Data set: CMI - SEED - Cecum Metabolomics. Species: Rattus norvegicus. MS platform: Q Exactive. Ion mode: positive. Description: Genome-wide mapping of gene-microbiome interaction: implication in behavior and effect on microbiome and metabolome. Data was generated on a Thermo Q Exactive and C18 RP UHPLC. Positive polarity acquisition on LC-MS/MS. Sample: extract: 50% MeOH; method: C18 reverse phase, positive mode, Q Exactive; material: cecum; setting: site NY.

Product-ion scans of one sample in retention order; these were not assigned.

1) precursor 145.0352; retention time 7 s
mz <- c(62.929, 84.960, 97.008, 104.009, 121.966, 122.019, 126.956)
intensity <- c(21, 148, 89, 36, 136, 999, 44)

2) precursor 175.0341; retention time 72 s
mz <- c(92.900, 132.080, 146.060, 147.064, 151.938, 175.034)
intensity <- c(50, 54, 999, 100, 124, 251)

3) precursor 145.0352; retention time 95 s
mz <- c(84.960, 97.007, 104.009, 121.966, 122.019)
intensity <- c(131, 70, 41, 111, 999)

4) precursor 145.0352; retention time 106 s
mz <- c(84.960, 97.007, 104.009, 121.966, 122.019)
intensity <- c(149, 68, 44, 106, 999)

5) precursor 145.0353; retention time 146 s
mz <- c(62.929, 84.960, 97.008, 103.956, 104.009, 121.966, 122.019, 128.049)
intensity <- c(45, 91, 89, 31, 34, 179, 999, 52)

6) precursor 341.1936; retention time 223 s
mz <- c(88.124, 156.831, 319.392, 341.194)
intensity <- c(58, 61, 55, 999)

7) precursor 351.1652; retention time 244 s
mz <- c(86.884, 226.081, 348.719, 351.166)
intensity <- c(48, 999, 53, 498)

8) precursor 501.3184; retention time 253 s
mz <- c(100.861, 190.176, 471.214, 483.311, 501.325)
intensity <- c(82, 80, 66, 118, 999)

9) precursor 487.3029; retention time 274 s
mz <- c(329.208, 429.232, 447.242, 465.251)
intensity <- c(117, 210, 238, 999)

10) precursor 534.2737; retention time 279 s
mz <- c(133.066, 429.232, 447.241, 448.247, 465.253, 466.255, 511.259)
intensity <- c(34, 183, 463, 61, 999, 79, 50)

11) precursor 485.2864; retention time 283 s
mz <- c(56.974, 91.864, 199.855, 467.278, 485.281)
intensity <- c(36, 42, 42, 247, 999)

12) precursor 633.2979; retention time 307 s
mz <- c(75.047, 224.060, 329.117, 341.126, 347.128, 348.133, 349.143, 359.129, 365.138, 367.155, 437.267, 441.701, 442.774, 454.200, 508.216, 633.293)
intensity <- c(41, 103, 336, 193, 999, 171, 580, 93, 172, 90, 200, 50, 56, 59, 95, 95)
